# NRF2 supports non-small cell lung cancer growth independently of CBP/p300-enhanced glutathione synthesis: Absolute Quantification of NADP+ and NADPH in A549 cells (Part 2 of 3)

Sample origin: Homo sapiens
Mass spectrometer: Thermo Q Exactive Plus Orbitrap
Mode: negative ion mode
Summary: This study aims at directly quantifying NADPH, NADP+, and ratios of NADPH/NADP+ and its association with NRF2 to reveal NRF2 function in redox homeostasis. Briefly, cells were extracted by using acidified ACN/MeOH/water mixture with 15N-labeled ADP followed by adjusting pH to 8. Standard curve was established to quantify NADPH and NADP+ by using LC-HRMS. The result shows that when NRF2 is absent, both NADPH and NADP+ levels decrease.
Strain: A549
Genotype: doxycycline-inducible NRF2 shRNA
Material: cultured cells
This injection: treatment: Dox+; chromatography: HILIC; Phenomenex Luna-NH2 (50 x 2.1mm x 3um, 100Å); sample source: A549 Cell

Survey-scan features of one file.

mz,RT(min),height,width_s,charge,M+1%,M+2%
314.969,0.45,2.6e5,6,-,-,-
687.008,0.45,2.6e5,2,-,-,-
594.991,0.45,2.6e5,2,-,-,-
541.339,0.45,2.4e5,4,-,-,-
390.255,0.45,2.3e5,2,-,-,-
554.383,0.45,2.3e5,4,-,-,-
560.395,0.45,2.2e5,3,-,-,-
475.307,0.45,2.2e5,4,-,-,-
518.969,0.45,2.1e5,2,-,-,-
445.296,0.45,1.9e5,3,-,-,-
450.294,0.45,1.8e5,3,-,-,-
328.250,0.45,1.7e5,3,-,-,-
493.318,0.45,1.4e5,5,-,-,-
63.891,0.45,1.2e5,2,-,-,-
405.262,0.45,1.0e5,2,-,-,-
477.287,0.46,2.1e5,3,-,-,-
569.334,0.46,1.9e5,4,-,-,-
496.282,0.46,1.1e5,2,-,-,-
554.015,0.46,1.1e5,3,-,-,-
232.966,0.46,1.3e5,5,-,-,-
141.000,0.47,5.5e5,5,-,-,-
141.052,0.47,2.4e5,2,-,-,-
228.151,0.47,1.1e5,3,-,-,-
245.151,0.47,5.6e5,4,-,-,-
199.145,0.47,3.3e5,5,-,-,-
257.070,0.47,3.2e5,4,-,-,-
235.182,0.47,3.1e5,3,-,-,-
173.108,0.47,1.9e5,3,-,-,-
271.086,0.48,1.4e6,5,1,9,-
193.054,0.48,7.7e5,5,-,-,-
215.138,0.48,4.6e5,7,-,-,-
176.043,0.48,4.3e5,5,-,-,-
239.033,0.48,3.4e5,3,-,-,-
172.081,0.48,3.3e5,2,-,-,-
357.156,0.48,3.3e5,4,-,-,-
470.216,0.48,2.4e5,4,-,-,-
277.123,0.48,2.1e5,3,-,-,-
268.182,0.48,2.1e5,6,-,-,-
174.059,0.48,1.9e5,5,-,-,-
342.088,0.48,7.3e5,2,-,-,-
173.085,0.48,6.4e5,3,-,-,-
297.135,0.48,5.9e5,3,-,-,-
480.310,0.48,4.0e5,2,-,-,-
241.075,0.48,3.3e5,3,-,-,-
257.047,0.48,3.3e5,5,-,-,-
425.180,0.48,3.2e5,3,-,-,-
119.017,0.48,2.8e5,4,-,-,-
598.955,0.48,2.5e5,3,-,-,-
464.315,0.48,2.2e5,2,-,-,-
141.053,0.48,2.0e5,4,-,-,-
301.167,0.48,1.9e5,3,-,-,-
518.288,0.48,1.7e5,2,-,-,-
551.324,0.48,1.7e5,4,-,-,-
198.104,0.48,1.5e5,2,-,-,-
105.046,0.48,1.4e5,2,-,-,-
567.355,0.48,1.4e5,4,-,-,-
189.008,0.48,1.2e5,1,-,-,-
296.083,0.49,1.3e6,2,1,13,-
285.101,0.49,1.2e6,5,1,13,-
207.070,0.49,8.6e5,6,-,-,-
436.284,0.49,6.6e5,2,1,23,-
166.994,0.49,6.2e5,9,-,-,-
500.280,0.49,6.2e5,2,1,40,-
107.037,0.49,5.2e5,2,-,-,-
478.294,0.49,4.4e5,2,1,38,-
213.056,0.49,3.3e5,3,-,-,-
268.104,0.49,2.9e5,3,-,-,-
524.279,0.49,2.6e5,1,-,-,-
439.195,0.49,2.5e5,3,-,-,-
100.934,0.49,2.4e5,2,-,-,-
140.982,0.49,2.0e5,2,-,-,-
92.026,0.49,2.0e5,4,-,-,-
253.075,0.49,2.0e5,4,-,-,-
567.319,0.49,1.5e5,3,-,-,-
181.054,0.49,1.4e5,2,-,-,-
113.022,0.49,4.7e5,7,-,-,-
254.091,0.49,1.9e5,5,-,-,-
286.974,0.50,1.8e5,4,-,-,-
496.011,0.50,1.4e5,4,-,-,-
112.052,0.50,3.7e5,4,-,-,-
413.003,0.51,1.2e6,8,1,11,-
614.987,0.51,8.2e5,8,-,-,-
248.997,0.51,8.0e5,8,-,-,-
594.991,0.51,6.4e5,4,2,51,-
388.156,0.51,6.2e5,2,-,-,-
687.008,0.51,5.5e5,3,-,-,-
450.981,0.51,4.9e5,7,-,-,-
661.970,0.51,4.0e5,2,-,-,-
277.028,0.51,3.5e5,5,-,-,-
577.009,0.51,3.2e5,2,-,-,-
403.021,0.51,2.9e5,5,-,-,-
579.966,0.51,2.4e5,2,-,-,-
142.015,0.51,2.0e5,2,-,-,-
628.477,0.51,2.0e5,2,-,-,-
717.017,0.51,1.9e5,2,-,-,-
822.978,0.51,1.6e5,2,-,-,-
223.031,0.51,1.3e6,2,-,-,-
331.000,0.51,1.2e6,7,1,12,-
608.989,0.51,1.1e6,4,-,-,-
440.998,0.51,1.0e6,15,-,-,-
627.977,0.51,7.6e5,3,-,-,-
532.984,0.51,7.2e5,4,-,-,-
844.966,0.51,6.2e5,2,-,-,-
141.032,0.51,5.9e5,9,-,-,-
680.957,0.51,5.0e5,2,-,-,-
635.992,0.51,5.0e5,2,-,-,-
122.023,0.51,4.0e5,16,-,-,-
702.973,0.51,3.6e5,10,-,-,-
620.968,0.51,2.9e5,3,-,-,-
512.987,0.51,2.8e5,2,-,-,-
485.006,0.51,1.6e5,2,-,-,-
70.340,0.52,1.6e6,2,-,-,-
709.980,0.52,9.2e5,4,-,-,-
696.989,0.52,7.0e5,2,-,-,-
778.993,0.52,5.6e5,3,-,-,-
526.985,0.52,5.4e5,2,-,-,-
108.007,0.52,5.4e5,12,-,-,-
485.025,0.52,5.2e5,10,-,-,-
814.988,0.52,4.1e5,10,-,-,-
743.974,0.52,3.6e5,2,-,-,-
142.996,0.52,2.9e5,3,-,-,-
860.994,0.52,2.6e5,2,-,-,-
642.981,0.52,1.3e6,5,-,-,-
560.979,0.52,1.3e6,9,-,-,-
724.984,0.52,1.2e6,5,-,-,-
495.007,0.52,1.1e6,12,-,-,-
464.016,0.52,9.2e5,5,1,24,-
523.001,0.52,9.1e5,12,-,-,-
546.020,0.52,7.6e5,8,-,-,-
649.032,0.52,7.6e5,5,-,-,-
567.987,0.52,6.7e5,4,-,-,-
732.984,0.52,6.7e5,3,-,-,-
791.984,0.52,6.4e5,8,2,57,-
586.975,0.52,6.4e5,4,2,35,-
141.040,0.52,5.6e5,3,-,-,-
473.284,0.52,4.8e5,2,-,-,-
724.013,0.52,4.7e5,3,-,-,-
364.123,0.52,4.0e5,3,-,-,-
669.481,0.52,3.4e5,4,-,-,-
601.980,0.52,2.9e5,2,-,-,-
658.977,0.52,2.5e5,2,-,-,-
141.046,0.52,2.4e5,3,-,-,-
63.891,0.52,2.3e5,3,-,-,-
71.028,0.52,2.3e5,4,-,-,-
73.003,0.52,2.3e5,2,-,-,-
676.993,0.52,2.3e5,1,-,-,-
354.016,0.53,1.2e6,10,-,-,-
61.227,0.53,1.2e6,1,-,-,-
223.011,0.53,1.2e6,3,-,-,-
731.993,0.53,1.0e6,2,-,-,-
326.111,0.53,8.3e5,4,-,-,-
731.035,0.53,6.2e5,7,-,-,-
772.994,0.53,5.6e5,8,-,-,-
679.511,0.53,4.5e5,9,-,-,-
843.518,0.53,4.4e5,7,-,-,-
165.077,0.53,3.9e5,3,-,-,-
223.000,0.53,3.9e5,2,-,-,-
628.984,0.53,2.3e5,3,-,-,-
732.496,0.53,3.1e5,2,-,-,-
97.027,0.53,2.1e5,3,-,-,-
155.033,0.54,6.8e5,10,-,-,-
832.985,0.54,6.1e5,3,-,-,-
293.179,0.54,4.9e5,1,-,-,-
710.481,0.54,3.8e5,4,-,-,-
88.563,0.54,2.8e5,2,-,-,-
813.036,0.54,2.5e5,4,-,-,-
690.991,0.54,1.0e6,4,-,-,-
739.503,0.54,9.2e5,6,-,-,-
309.174,0.54,6.1e5,1,-,-,-
650.492,0.54,5.5e5,3,-,-,-
662.011,0.54,4.7e5,3,-,-,-
609.489,0.54,3.8e5,6,-,-,-
643.985,0.54,3.1e5,3,-,-,-
710.026,0.54,3.1e5,3,-,-,-
833.486,0.54,3.0e5,3,-,-,-
266.090,0.54,2.7e5,3,-,-,-
73.003,0.54,2.6e5,2,-,-,-
780.001,0.55,1.9e6,7,1,21,-
151.062,0.55,1.7e6,5,-,-,-
510.026,0.55,1.6e6,10,-,-,-
553.013,0.55,1.4e6,10,-,-,-
679.010,0.55,1.2e6,7,-,-,-
436.020,0.55,1.1e6,10,-,-,-
76.258,0.55,1.0e6,10,-,-,-
850.525,0.55,9.1e5,5,-,-,-
567.028,0.55,8.3e5,8,-,-,-
611.276,0.55,8.1e5,2,-,-,-
843.017,0.55,7.0e5,6,-,-,-
117.260,0.55,6.5e5,8,-,-,-
891.526,0.55,6.3e5,2,-,-,-
761.516,0.55,5.6e5,2,-,-,-
339.200,0.55,5.1e5,2,-,-,-
531.000,0.55,5.1e5,4,-,-,-
751.482,0.55,4.6e5,7,-,-,-
691.190,0.55,3.9e5,9,-,-,-
765.011,0.55,3.9e5,4,-,-,-
71.027,0.55,3.7e5,7,-,-,-
79.451,0.55,3.3e5,3,-,-,-
613.004,0.55,3.0e5,4,-,-,-
62.187,0.55,2.9e5,7,-,-,-
